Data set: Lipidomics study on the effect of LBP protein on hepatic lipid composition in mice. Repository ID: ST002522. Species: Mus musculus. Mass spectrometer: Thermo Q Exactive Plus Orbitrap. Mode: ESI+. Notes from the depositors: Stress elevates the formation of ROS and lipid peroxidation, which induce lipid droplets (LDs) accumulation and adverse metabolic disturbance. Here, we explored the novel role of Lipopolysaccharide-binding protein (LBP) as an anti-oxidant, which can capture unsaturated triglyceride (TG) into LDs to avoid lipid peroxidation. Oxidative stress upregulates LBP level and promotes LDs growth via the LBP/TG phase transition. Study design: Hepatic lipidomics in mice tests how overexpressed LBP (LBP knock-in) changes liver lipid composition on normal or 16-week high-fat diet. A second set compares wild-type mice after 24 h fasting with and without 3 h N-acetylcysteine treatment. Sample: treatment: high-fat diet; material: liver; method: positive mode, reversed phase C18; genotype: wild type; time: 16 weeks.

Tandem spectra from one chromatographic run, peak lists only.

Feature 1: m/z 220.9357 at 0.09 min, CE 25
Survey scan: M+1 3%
"Product m/z","I(rel)"
"90.9775","100"
"203.1079","2"

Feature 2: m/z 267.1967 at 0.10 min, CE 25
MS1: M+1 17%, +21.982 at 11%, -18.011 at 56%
"Product m/z","I(rel)"
"81.0711","23"
"95.0865","25"
"107.0863","11"
"109.1019","14"
"121.1018","13"
"133.1017","14"
"151.1126","12"
"203.1803","13"
"221.1904","23"
"231.1753","13"
"231.2118","10"
"239.2009","18"
"249.1861","100"
"267.1956","90"

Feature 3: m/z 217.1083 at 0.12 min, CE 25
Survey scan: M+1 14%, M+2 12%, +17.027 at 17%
"Product m/z","I(rel)"
"80.9485","6"
"97.0654","6"
"101.0605","5"
"111.0449","26"
"125.0600","7"
"129.0552","7"
"143.0711","30"
"147.1171","5"
"155.0711","49"
"161.0816","5"
"161.1330","5"
"173.0816","47"
"199.0965","8"
"217.1067","100"

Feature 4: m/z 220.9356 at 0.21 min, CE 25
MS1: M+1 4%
"Product m/z","I(rel)"
"90.9775","100"
"179.9032","3"
"203.1799","2"

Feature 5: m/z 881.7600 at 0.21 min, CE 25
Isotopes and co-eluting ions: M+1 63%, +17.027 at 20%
"Product m/z","I(rel)"
"95.0861","1"
"97.9704","3"
"98.0629","1"
"577.5210","6"
"579.5374","2"
"580.5377","3"
"599.5035","10"
"603.5383","3"
"608.5762","2"
"625.5185","5"
"627.5477","1"
"721.8560","1"
"881.7585","100"

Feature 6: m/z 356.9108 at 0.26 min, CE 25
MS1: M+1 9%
"Product m/z","I(rel)"
"80.9489","13"
"90.9774","66"
"220.9358","100"
"229.9323","10"
"233.2433","8"
"244.9031","12"
"288.9247","36"

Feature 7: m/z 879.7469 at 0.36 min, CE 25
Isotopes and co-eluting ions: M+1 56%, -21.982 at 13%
"Product m/z","I(rel)"
"241.0150","2"
"367.0946","2"
"575.5101","3"
"577.5188","5"
"578.5251","4"
"579.5317","6"
"580.5356","5"
"597.4877","4"
"599.5015","6"
"601.5197","4"
"605.5504","5"
"606.5563","6"
"623.5038","6"
"879.7435","100"

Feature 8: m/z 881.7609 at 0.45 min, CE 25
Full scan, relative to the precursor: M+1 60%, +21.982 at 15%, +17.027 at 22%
"Product m/z","I(rel)"
"91.9133","1"
"97.9702","3"
"144.8844","1"
"577.5161","6"
"580.5361","2"
"599.5047","9"
"603.5390","3"
"625.5277","5"
"721.7907","1"
"881.7584","100"

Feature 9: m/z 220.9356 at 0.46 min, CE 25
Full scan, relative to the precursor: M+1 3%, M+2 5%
"Product m/z","I(rel)"
"90.9775","100"
"93.0706","2"
"119.0858","2"
"168.9938","2"
"175.1133","2"
"203.1079","2"

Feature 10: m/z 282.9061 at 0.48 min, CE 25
"Product m/z","I(rel)"
"81.0709","42"
"83.0864","56"
"89.0606","66"
"95.0865","93"
"97.1018","52"
"109.1021","65"
"121.1016","43"
"135.1179","57"
"149.1339","46"
"232.9301","100"
"247.1712","57"
"250.9400","71"
"265.1818","71"
"265.2178","67"

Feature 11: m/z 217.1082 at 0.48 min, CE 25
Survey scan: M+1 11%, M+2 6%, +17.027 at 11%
"Product m/z","I(rel)"
"80.9485","11"
"97.0656","6"
"101.0608","6"
"111.0449","32"
"125.0602","8"
"129.0550","10"
"143.0710","30"
"147.1174","5"
"155.0710","54"
"161.0810","8"
"161.1334","6"
"173.0818","53"
"199.0970","6"
"217.1067","100"

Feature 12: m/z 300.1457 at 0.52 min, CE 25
"Product m/z","I(rel)"
"81.0708","3"
"94.1305","2"
"101.1168","3"
"123.1171","3"
"133.0864","3"
"216.9527","3"
"230.0808","3"
"230.1027","2"
"300.1457","100"

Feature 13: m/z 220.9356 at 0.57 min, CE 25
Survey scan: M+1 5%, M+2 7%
"Product m/z","I(rel)"
"90.9776","100"
"161.0966","2"
"175.1490","2"
"179.9042","2"

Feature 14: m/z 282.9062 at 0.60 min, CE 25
"Product m/z","I(rel)"
"81.0708","75"
"83.0865","39"
"89.0604","47"
"95.0864","100"
"97.1018","44"
"109.1018","50"
"133.0865","50"
"232.9296","63"
"247.1710","67"
"247.2415","52"
"250.9400","43"
"265.1814","74"
"265.2177","56"
"265.2521","49"

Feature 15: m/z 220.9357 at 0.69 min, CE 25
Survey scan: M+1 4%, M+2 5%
"Product m/z","I(rel)"
"90.9776","100"
"203.1429","2"

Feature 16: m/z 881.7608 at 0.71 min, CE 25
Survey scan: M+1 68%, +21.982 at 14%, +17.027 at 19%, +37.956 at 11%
"Product m/z","I(rel)"
"97.9702","4"
"385.0778","1"
"440.2399","1"
"550.3987","1"
"577.5172","6"
"580.5447","2"
"599.5041","9"
"603.5377","4"
"625.5170","5"
"881.7583","100"

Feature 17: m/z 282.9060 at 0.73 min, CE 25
"Product m/z","I(rel)"
"81.0708","66"
"83.0867","50"
"89.0606","60"
"95.0868","77"
"109.1022","68"
"121.1018","43"
"149.1336","52"
"219.1738","44"
"232.9295","100"
"247.1718","86"
"247.2428","50"
"250.9393","67"
"265.1815","98"
"265.2166","92"

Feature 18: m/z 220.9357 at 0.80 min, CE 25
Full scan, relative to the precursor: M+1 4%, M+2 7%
"Product m/z","I(rel)"
"90.9776","100"
"179.9038","3"

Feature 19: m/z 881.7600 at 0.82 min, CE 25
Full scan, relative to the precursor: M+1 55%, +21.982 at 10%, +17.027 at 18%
"Product m/z","I(rel)"
"94.8922","1"
"97.9704","3"
"97.9770","2"
"265.2548","2"
"567.6514","1"
"577.5198","7"
"580.5420","2"
"599.5050","10"
"603.5339","3"
"608.5739","1"
"625.5200","7"
"881.7585","100"

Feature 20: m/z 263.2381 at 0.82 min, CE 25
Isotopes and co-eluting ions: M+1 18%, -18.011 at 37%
"Product m/z","I(rel)"
"81.0708","24"
"95.0865","26"
"107.0866","11"
"109.1017","21"
"121.1021","12"
"123.1180","17"
"133.1022","16"
"135.1177","17"
"147.1181","16"
"149.1333","15"
"161.1333","11"
"164.9214","13"
"245.2274","60"
"263.2374","100"

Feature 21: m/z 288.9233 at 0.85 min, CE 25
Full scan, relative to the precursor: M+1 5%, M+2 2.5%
"Product m/z","I(rel)"
"80.9484","3"
"90.9776","100"
"220.9355","50"
"229.8094","5"
"265.9315","6"
"271.1691","4"

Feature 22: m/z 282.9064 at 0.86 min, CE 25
"Product m/z","I(rel)"
"81.0709","76"
"83.0865","35"
"89.0607","100"
"95.0866","63"
"97.1020","49"
"109.1020","54"
"121.1021","38"
"133.0871","44"
"133.1018","38"
"135.1180","65"
"247.1716","64"
"265.1806","72"
"265.2179","69"
"265.2549","34"

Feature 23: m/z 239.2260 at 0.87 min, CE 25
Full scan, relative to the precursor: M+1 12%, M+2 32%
"Product m/z","I(rel)"
"102.1286","100"

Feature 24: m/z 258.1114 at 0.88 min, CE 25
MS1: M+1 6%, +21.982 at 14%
"Product m/z","I(rel)"
"86.0973","3"
"104.1078","100"
"125.0006","5"
"184.0742","6"
"258.1114","34"

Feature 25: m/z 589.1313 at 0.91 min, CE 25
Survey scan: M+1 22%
"Product m/z","I(rel)"
"132.8664","5"
"159.0279","7"
"349.3128","5"
"381.0721","10"
"423.0838","100"
"441.0928","13"
"553.7323","5"

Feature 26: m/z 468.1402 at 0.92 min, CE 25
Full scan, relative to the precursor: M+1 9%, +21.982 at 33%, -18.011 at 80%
"Product m/z","I(rel)"
"85.0294","4"
"108.0122","2"
"126.0228","100"
"145.0503","6"
"199.1080","2"
"335.1718","5"
"353.1838","5"
"369.2146","3"

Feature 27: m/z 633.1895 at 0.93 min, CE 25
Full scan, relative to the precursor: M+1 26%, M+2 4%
"Product m/z","I(rel)"
"159.0285","73"
"291.0710","100"
"365.1068","29"

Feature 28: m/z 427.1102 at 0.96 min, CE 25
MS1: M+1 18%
"Product m/z","I(rel)"
"118.0872","4"
"136.0625","5"
"144.0664","2"
"159.0285","100"
"280.0920","2"
"291.0711","66"

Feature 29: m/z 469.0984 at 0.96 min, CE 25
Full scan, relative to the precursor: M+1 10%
"Product m/z","I(rel)"
"89.0612","1"
"126.0228","16"
"127.0257","2"
"175.0025","41"
"226.9156","1"
"306.9966","1"
"335.1747","1"
"336.1750","1"
"344.0345","2"
"354.1874","1"
"469.0990","100"

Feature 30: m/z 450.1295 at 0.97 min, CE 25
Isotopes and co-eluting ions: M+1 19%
"Product m/z","I(rel)"
"108.0122","3"
"126.0228","100"

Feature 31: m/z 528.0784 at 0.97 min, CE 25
"Product m/z","I(rel)"
"132.0349","2"
"185.9607","100"
"201.9348","4"
"348.1003","4"
"365.1088","2"
"366.1100","4"

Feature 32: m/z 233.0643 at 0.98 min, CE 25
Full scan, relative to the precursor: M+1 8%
"Product m/z","I(rel)"
"86.0975","2"
"95.0860","1"
"118.0870","1"
"121.1017","1"
"125.0714","1"
"134.0820","1"
"135.1174","1"
"215.1043","1"
"215.1815","1"
"227.8123","1"
"233.0638","100"

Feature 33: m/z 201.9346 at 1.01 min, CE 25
"Product m/z","I(rel)"
"84.9121","6"
"139.0764","2"
"142.1233","2"
"142.9940","4"
"143.0322","42"
"149.1339","2"
"160.0764","13"
"167.0706","3"
"184.0790","2"
"184.0972","2"
"184.1342","3"
"185.0813","6"
"185.1654","3"
"201.9346","100"

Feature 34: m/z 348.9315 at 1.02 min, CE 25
"Product m/z","I(rel)"
"185.9606","37"
"201.9346","100"

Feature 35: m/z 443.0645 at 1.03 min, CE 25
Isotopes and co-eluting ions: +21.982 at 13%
"Product m/z","I(rel)"
"86.0974","5"
"104.1079","58"
"201.9342","2"
"221.0196","31"
"236.9935","28"
"280.0932","80"
"296.0672","100"

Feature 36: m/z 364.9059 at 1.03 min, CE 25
"Product m/z","I(rel)"
"201.9347","100"
"203.0539","28"
"305.0859","10"
"347.0960","10"

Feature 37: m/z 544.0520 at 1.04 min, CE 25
"Product m/z","I(rel)"
"104.1073","2"
"201.9128","3"
"201.9346","100"
"329.0262","2"
"500.1329","5"

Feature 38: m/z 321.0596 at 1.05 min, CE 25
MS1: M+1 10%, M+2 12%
"Product m/z","I(rel)"
"119.9254","9"
"158.0999","3"
"168.9501","4"
"285.1489","3"
"321.0595","100"

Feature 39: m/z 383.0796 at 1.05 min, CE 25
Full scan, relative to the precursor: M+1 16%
"Product m/z","I(rel)"
"81.0706","11"
"110.9242","4"
"140.0690","8"
"155.0835","5"
"229.2531","5"
"383.0804","100"

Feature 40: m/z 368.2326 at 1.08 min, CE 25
"Product m/z","I(rel)"
"88.9861","2"
"91.9408","2"
"101.0606","6"
"185.9634","3"
"187.9578","3"
"204.9358","3"
"229.7655","5"
"235.7531","3"
"250.1805","3"
"265.1691","14"
"368.2333","100"

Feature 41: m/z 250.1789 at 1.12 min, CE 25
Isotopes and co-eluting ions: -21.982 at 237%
"Product m/z","I(rel)"
"136.0624","52"
"250.1787","100"

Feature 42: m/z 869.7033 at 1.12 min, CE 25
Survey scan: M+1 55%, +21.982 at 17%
"Product m/z","I(rel)"
"166.9519","20"
"201.9344","82"
"230.1247","17"
"300.8907","15"
"527.1629","65"
"640.0173","14"
"869.6996","100"

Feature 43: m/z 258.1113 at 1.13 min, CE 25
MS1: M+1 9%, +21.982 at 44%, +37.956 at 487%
"Product m/z","I(rel)"
"86.0974","3"
"104.1078","100"
"125.0006","5"
"184.0742","6"
"258.1112","33"

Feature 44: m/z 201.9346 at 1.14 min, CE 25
"Product m/z","I(rel)"
"84.9123","4"
"121.0651","4"
"139.0763","5"
"143.0319","6"
"148.0192","3"
"149.0604","3"
"151.0111","3"
"160.0766","5"
"167.0705","6"
"184.0799","3"
"184.0973","4"
"185.0817","13"
"185.1660","5"
"201.9345","100"

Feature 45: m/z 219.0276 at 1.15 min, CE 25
"Product m/z","I(rel)"
"81.0709","55"
"85.0292","55"
"107.0860","43"
"121.1022","100"
"123.1178","49"
"135.1177","47"
"149.1338","44"
"157.0550","54"
"159.1179","44"
"161.1334","65"
"201.0942","45"
"201.1287","58"
"201.1655","45"
"219.0274","98"

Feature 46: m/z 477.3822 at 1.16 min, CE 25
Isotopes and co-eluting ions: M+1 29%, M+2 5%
"Product m/z","I(rel)"
"102.1286","100"

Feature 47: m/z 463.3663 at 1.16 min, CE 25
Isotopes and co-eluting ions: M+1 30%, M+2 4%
"Product m/z","I(rel)"
"88.1130","100"

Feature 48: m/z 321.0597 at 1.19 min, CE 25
"Product m/z","I(rel)"
"119.9256","13"
"122.9252","41"
"133.9692","11"
"166.9523","18"
"168.9492","42"
"210.0920","12"
"227.1198","15"
"227.1414","34"
"271.3357","13"
"303.2339","20"
"304.9429","13"
"321.0603","100"

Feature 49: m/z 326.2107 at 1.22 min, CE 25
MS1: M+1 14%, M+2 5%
"Product m/z","I(rel)"
"78.9901","18"
"85.0294","49"
"144.8857","21"
"174.9795","18"
"216.0182","19"
"266.1529","63"
"291.1951","26"
"326.2096","100"

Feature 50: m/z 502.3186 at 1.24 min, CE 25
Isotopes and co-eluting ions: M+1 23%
"Product m/z","I(rel)"
"88.1130","100"
"91.0549","2"
"109.1020","2"
"110.9258","2"
"119.8912","3"
"201.9345","3"
"229.1444","8"
"229.9116","3"
"283.9788","2"
"313.2764","11"
"467.3793","12"
"502.3129","2"

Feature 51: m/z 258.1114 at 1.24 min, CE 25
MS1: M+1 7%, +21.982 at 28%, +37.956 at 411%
"Product m/z","I(rel)"
"86.0974","3"
"104.1079","100"
"125.0006","5"
"184.0743","6"
"258.1115","35"

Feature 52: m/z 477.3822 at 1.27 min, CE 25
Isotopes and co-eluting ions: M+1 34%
"Product m/z","I(rel)"
"102.1286","100"

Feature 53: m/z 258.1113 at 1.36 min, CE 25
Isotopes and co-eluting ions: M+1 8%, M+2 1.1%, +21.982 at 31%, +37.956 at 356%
"Product m/z","I(rel)"
"86.0973","3"
"104.1078","100"
"125.0004","5"
"184.0741","6"
"258.1117","35"

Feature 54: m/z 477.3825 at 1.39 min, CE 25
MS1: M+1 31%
"Product m/z","I(rel)"
"102.1287","100"
"135.0040","4"
"365.1070","3"

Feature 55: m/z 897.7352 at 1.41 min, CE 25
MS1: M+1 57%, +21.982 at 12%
"Product m/z","I(rel)"
"77.8875","2"
"82.0816","2"
"110.9220","2"
"201.9356","4"
"220.0377","2"
"341.2666","3"
"700.8289","2"
"897.7322","100"

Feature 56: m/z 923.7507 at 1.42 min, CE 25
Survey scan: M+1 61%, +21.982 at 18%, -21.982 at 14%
"Product m/z","I(rel)"
"112.8958","10"
"166.9495","10"
"201.9336","15"
"207.0146","9"
"342.2446","8"
"923.7421","100"

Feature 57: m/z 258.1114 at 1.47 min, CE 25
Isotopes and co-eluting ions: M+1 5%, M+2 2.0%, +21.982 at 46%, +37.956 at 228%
"Product m/z","I(rel)"
"86.0972","3"
"104.1079","100"
"125.0007","4"
"184.0739","6"
"258.1122","35"

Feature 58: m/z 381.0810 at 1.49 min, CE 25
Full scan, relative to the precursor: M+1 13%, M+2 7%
"Product m/z","I(rel)"
"75.0969","7"
"144.8712","8"
"166.9502","10"
"190.9807","8"
"227.0739","14"
"381.0798","100"

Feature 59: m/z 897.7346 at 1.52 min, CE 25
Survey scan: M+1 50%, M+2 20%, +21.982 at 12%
"Product m/z","I(rel)"
"218.1746","6"
"222.9857","6"
"519.5765","7"
"779.0615","7"
"821.7807","6"
"897.7305","100"

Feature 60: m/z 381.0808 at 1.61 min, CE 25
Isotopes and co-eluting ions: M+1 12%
"Product m/z","I(rel)"
"217.1135","13"
"227.0916","42"
"373.8001","14"
"381.0810","100"

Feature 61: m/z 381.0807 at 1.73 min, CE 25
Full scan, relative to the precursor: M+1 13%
"Product m/z","I(rel)"
"134.9586","16"
"168.0404","16"
"227.1516","44"
"381.0813","100"

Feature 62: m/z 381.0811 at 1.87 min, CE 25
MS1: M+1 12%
"Product m/z","I(rel)"
"150.8167","30"
"155.9934","38"
"169.0892","39"
"292.2951","34"
"354.4038","35"
"381.0851","100"

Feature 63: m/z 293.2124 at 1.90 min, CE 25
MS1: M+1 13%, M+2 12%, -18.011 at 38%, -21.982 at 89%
"Product m/z","I(rel)"
"81.0709","13"
"93.0709","10"
"95.0864","15"
"107.0864","9"
"109.1022","9"
"135.0817","13"
"159.0287","9"
"163.1129","10"
"247.2065","13"
"257.1906","9"
"275.1678","9"
"275.2019","79"
"275.2349","10"
"293.2117","100"

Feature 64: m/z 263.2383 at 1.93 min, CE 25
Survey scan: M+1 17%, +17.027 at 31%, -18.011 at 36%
"Product m/z","I(rel)"
"81.0709","18"
"93.0708","11"
"95.0868","26"
"109.1018","21"
"121.1024","14"
"123.1180","17"
"133.1021","16"
"135.1180","10"
"147.1181","13"
"149.1336","10"
"163.1491","11"
"175.1489","13"
"245.2279","62"
"263.2369","100"

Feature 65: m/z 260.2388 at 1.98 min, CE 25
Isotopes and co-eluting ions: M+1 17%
"Product m/z","I(rel)"
"229.1741","2"
"260.2383","100"

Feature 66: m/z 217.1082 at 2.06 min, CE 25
"Product m/z","I(rel)"
"97.0660","8"
"101.0607","6"
"111.0448","32"
"125.0606","8"
"125.0965","6"
"129.0554","10"
"133.1016","7"
"143.0711","44"
"155.0710","66"
"161.0818","12"
"161.1332","7"
"173.0818","61"
"199.0970","11"
"217.1071","100"

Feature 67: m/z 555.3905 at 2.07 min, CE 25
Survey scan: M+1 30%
"Product m/z","I(rel)"
"104.1079","63"
"155.0115","7"
"184.0742","58"
"229.2439","8"
"241.8966","4"
"313.2744","9"
"478.3310","17"
"496.2586","6"
"496.3420","100"

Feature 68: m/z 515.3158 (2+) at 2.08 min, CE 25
"Product m/z","I(rel)"
"86.0973","6"
"104.1079","100"
"168.0324","2"
"240.1012","3"
"313.2744","6"
"449.2008","3"
"478.2635","4"
"478.3319","14"
"485.7781","16"
"515.3157","57"
"534.2863","5"
"555.1784","3"
"926.5245","10"
"943.6776","2"

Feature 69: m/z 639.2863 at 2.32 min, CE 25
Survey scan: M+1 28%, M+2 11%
"Product m/z","I(rel)"
"184.0744","9"
"185.0791","2"
"220.8379","2"
"298.9876","4"
"316.9968","5"
"335.0060","3"
"339.2905","3"
"391.0321","5"
"421.2060","3"
"459.2238","3"
"477.2316","30"
"495.2422","6"
"583.2604","5"
"639.2866","100"

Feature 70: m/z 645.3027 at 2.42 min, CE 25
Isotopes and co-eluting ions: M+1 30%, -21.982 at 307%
"Product m/z","I(rel)"
"89.0606","4"
"174.2191","2"
"286.9913","37"
"465.2373","100"
"465.3140","4"
"645.2998","33"

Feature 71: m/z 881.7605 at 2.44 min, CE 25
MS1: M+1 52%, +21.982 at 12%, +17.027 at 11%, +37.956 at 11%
"Product m/z","I(rel)"
"97.1018","2"
"97.9702","4"
"97.9770","2"
"169.9857","1"
"184.0752","1"
"230.0695","2"
"465.2402","1"
"577.5195","7"
"579.5327","1"
"580.5435","2"
"599.5062","9"
"603.5364","3"
"625.5225","6"
"881.7587","100"

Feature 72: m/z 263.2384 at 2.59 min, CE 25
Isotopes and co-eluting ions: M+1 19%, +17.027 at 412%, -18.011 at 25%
"Product m/z","I(rel)"
"81.0709","30"
"95.0865","30"
"109.1021","23"
"121.1019","13"
"123.1175","16"
"133.1020","8"
"135.1174","9"
"137.1330","8"
"147.1179","8"
"149.1331","8"
"161.1338","9"
"175.1490","8"
"245.2276","39"
"263.2375","100"

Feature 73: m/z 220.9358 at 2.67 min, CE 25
"Product m/z","I(rel)"
"90.9776","100"
"93.0705","3"
"95.0864","4"
"97.0082","3"
"109.1020","2"
"133.1015","3"
"161.1338","4"
"168.9940","3"
"179.9040","6"
"186.1060","2"
"203.0743","2"
"203.1060","2"
"203.1800","4"

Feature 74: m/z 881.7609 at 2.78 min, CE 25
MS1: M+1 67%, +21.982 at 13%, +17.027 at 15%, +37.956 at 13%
"Product m/z","I(rel)"
"75.9268","1"
"95.0528","2"
"97.9707","3"
"144.8751","2"
"184.0747","4"
"302.1872","2"
"577.5225","6"
"599.5035","9"
"603.5370","4"
"625.5185","5"
"881.7587","100"

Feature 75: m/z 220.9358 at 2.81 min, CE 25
"Product m/z","I(rel)"
"81.0708","3"
"90.9776","100"
"95.0862","2"
"106.0374","2"
"109.1023","2"
"133.1019","2"
"161.0962","2"
"168.9928","3"
"175.1133","3"
"179.9037","4"
"196.9883","2"
"203.1083","4"

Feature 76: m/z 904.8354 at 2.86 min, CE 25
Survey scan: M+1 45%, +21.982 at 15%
"Product m/z","I(rel)"
"104.1080","59"
"184.0741","35"
"268.3243","17"
"324.1586","18"
"577.5199","34"
"603.5369","42"
"604.5366","26"
"605.5506","100"
"631.5743","27"

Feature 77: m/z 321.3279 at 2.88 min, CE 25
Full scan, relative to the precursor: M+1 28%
"Product m/z","I(rel)"
"191.0417","1"
"191.0767","1"
"196.7652","1"
"253.0127","1"
"303.2339","1"
"321.3277","100"

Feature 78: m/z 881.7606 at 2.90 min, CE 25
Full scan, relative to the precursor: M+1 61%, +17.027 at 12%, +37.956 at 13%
"Product m/z","I(rel)"
"97.9710","3"
"100.0175","1"
"104.1079","9"
"129.0791","1"
"184.0743","2"
"577.5215","6"
"579.5380","2"
"580.5478","2"
"599.5035","10"
"603.5441","4"
"625.5184","8"
"828.0262","2"
"881.7587","100"

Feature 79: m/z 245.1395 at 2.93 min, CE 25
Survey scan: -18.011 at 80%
"Product m/z","I(rel)"
"81.0709","21"
"83.0864","16"
"95.0864","21"
"97.1021","39"
"107.0866","17"
"113.9649","26"
"125.0970","91"
"131.9754","14"
"133.1020","27"
"161.1336","29"
"175.1492","16"
"189.1131","100"
"227.1293","18"
"245.1376","93"

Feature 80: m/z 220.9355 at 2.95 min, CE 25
"Product m/z","I(rel)"
"78.9969","2"
"90.9776","100"
"95.0863","3"
"105.0707","2"
"109.1021","2"
"119.0862","4"
"133.1015","3"
"167.9019","2"
"168.9935","3"
"175.1488","2"
"179.9028","4"
"197.9529","2"
"203.1440","4"
"203.1799","4"

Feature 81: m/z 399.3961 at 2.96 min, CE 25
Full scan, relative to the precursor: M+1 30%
"Product m/z","I(rel)"
"81.0708","48"
"82.9013","44"
"83.0863","54"
"95.0858","73"
"97.1021","92"
"109.1021","64"
"111.1175","79"
"129.0554","57"
"185.1586","48"
"212.2013","55"
"230.0827","55"
"319.3020","82"
"336.3257","100"

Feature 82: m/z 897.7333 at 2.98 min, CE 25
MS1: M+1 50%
"Product m/z","I(rel)"
"80.0282","18"
"104.1081","75"
"108.0161","16"
"140.9534","20"
"184.0750","24"
"303.8116","23"
"793.6450","16"
"897.7355","100"

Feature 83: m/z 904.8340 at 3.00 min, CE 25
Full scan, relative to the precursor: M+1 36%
"Product m/z","I(rel)"
"104.1078","75"
"184.0741","45"
"476.2740","18"
"577.5205","24"
"603.5318","39"
"604.5408","56"
"605.5484","100"
"631.5670","30"
"755.8881","15"

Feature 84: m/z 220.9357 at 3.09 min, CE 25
"Product m/z","I(rel)"
"79.0553","2"
"90.9776","100"
"93.0708","2"
"95.0865","3"
"97.0081","2"
"119.0866","3"
"133.1021","3"
"161.1323","4"
"175.1122","4"
"179.9037","2"
"197.9543","3"
"203.1077","3"
"203.1440","2"
"206.1625","2"

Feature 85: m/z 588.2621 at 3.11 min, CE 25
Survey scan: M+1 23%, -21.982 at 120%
"Product m/z","I(rel)"
"109.1123","2"
"247.9639","2"
"275.9922","3"
"468.2168","14"
"527.2078","100"
"542.2557","9"
"568.2333","2"

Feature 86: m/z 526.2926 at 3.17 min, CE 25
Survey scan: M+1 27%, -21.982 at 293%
"Product m/z","I(rel)"
"89.0606","3"
"104.1080","16"
"105.1114","5"
"167.9805","22"
"184.0744","16"
"185.0778","7"
"186.0795","4"
"216.9871","3"
"234.9978","3"
"341.3073","6"
"465.2373","100"
"483.2454","6"
"508.3690","4"
"526.2922","76"

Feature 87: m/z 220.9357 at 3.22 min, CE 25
"Product m/z","I(rel)"
"81.0704","4"
"90.9776","100"
"93.0704","3"
"95.0861","2"
"123.1173","2"
"147.1183","3"
"161.1324","2"
"175.1480","2"
"179.9042","3"
"203.1074","4"
"203.1795","4"

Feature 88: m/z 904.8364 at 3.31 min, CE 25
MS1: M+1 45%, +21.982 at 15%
"Product m/z","I(rel)"
"95.0858","16"
"138.9839","15"
"168.0238","17"
"184.0737","42"
"337.6765","16"
"504.3642","19"
"577.5222","31"
"604.5443","31"
"605.5536","100"

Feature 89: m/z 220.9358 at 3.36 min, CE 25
"Product m/z","I(rel)"
"90.9776","100"
"95.0860","2"
"97.0083","3"
"119.0863","2"
"137.0969","2"
"147.1180","2"
"168.9929","2"
"175.1494","2"

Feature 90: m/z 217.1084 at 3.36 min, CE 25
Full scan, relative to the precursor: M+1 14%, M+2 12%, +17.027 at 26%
"Product m/z","I(rel)"
"80.9487","10"
"89.0606","6"
"97.0654","6"
"101.0607","5"
"111.0449","26"
"125.0603","7"
"129.0553","8"
"133.1017","5"
"143.0709","37"
"155.0711","51"
"161.0813","9"
"173.0817","49"
"199.0965","8"
"217.1069","100"

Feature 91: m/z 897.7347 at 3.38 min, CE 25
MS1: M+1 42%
"Product m/z","I(rel)"
"89.3277","21"
"169.4031","25"
"897.7305","100"
